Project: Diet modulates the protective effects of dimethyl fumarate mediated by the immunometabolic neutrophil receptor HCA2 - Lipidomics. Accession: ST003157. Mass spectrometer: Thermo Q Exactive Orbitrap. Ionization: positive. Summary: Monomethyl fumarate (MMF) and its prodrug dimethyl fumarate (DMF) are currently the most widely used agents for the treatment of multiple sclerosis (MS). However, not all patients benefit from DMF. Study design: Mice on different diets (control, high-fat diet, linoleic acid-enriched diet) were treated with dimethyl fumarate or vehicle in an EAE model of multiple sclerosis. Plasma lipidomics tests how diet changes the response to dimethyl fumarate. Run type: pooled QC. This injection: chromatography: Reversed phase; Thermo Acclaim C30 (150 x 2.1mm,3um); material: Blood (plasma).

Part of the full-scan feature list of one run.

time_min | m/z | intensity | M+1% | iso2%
12.46 | 774.5426 | 3.3e6 | 48 | -
12.46 | 1427.1046 | 3.3e6 | 89 | -
12.46 | 611.5411 | 3.3e6 | 39 | -
12.46 | 1608.2300 | 2.3e6 | 78 | 38
12.46 | 850.6295 | 2.1e6 | 47 | -
12.46 | 1552.1719 | 2.0e6 | 102 | -
12.46 | 605.5506 | 1.7e6 | 54 | -
12.46 | 1586.1430 | 1.7e6 | 127 | 64
12.46 | 1590.1810 | 1.5e6 | 111 | 65
12.46 | 800.5398 | 1.4e6 | - | -
12.46 | 1639.2526 | 1.3e6 | - | -
12.46 | 1797.3164 | 1.1e6 | - | -
12.46 | 1548.1759 | 9.7e5 | - | -
12.46 | 1526.8651 | 9.2e5 | 131 | -
12.46 | 1911.6932 | 8.6e5 | - | -
12.46 | 774.9300 | 8.4e5 | 70 | -
12.46 | 1661.2324 | 7.7e5 | - | -
12.46 | 796.5444 | 7.3e5 | - | -
12.46 | 1618.2095 | 6.9e5 | - | -
12.46 | 1169.7427 | 5.5e5 | 135 | -
12.53 | 1624.2250 | 9.9e6 | 107 | 61
12.53 | 1650.2401 | 3.6e6 | 92 | 54
12.53 | 1634.2102 | 3.0e6 | - | -
12.53 | 1672.2244 | 2.4e6 | 103 | 65
12.53 | 1636.2202 | 2.0e6 | 35 | -
12.53 | 813.6998 | 2.0e6 | - | -
12.53 | 1464.8943 | 2.0e6 | 89 | 63
12.53 | 1630.2122 | 1.6e6 | 98 | 42
12.53 | 1576.0500 | 1.4e6 | 101 | -
12.53 | 1197.9824 | 1.2e6 | - | -
12.53 | 1608.1283 | 1.2e6 | 85 | -
12.53 | 1620.1875 | 1.1e6 | 76 | -
12.53 | 2294.5126 | 1.1e6 | - | -
12.53 | 1180.7332 | 9.8e5 | 138 | -
12.53 | 872.6700 | 8.3e5 | - | -
12.53 | 1253.9152 | 7.5e5 | - | -
12.53 | 888.6468 | 7.2e5 | 49 | -
12.53 | 1234.4073 | 7.2e5 | 120 | -
12.53 | 1587.0383 | 6.6e5 | - | -
12.53 | 1199.9885 | 5.5e5 | - | -
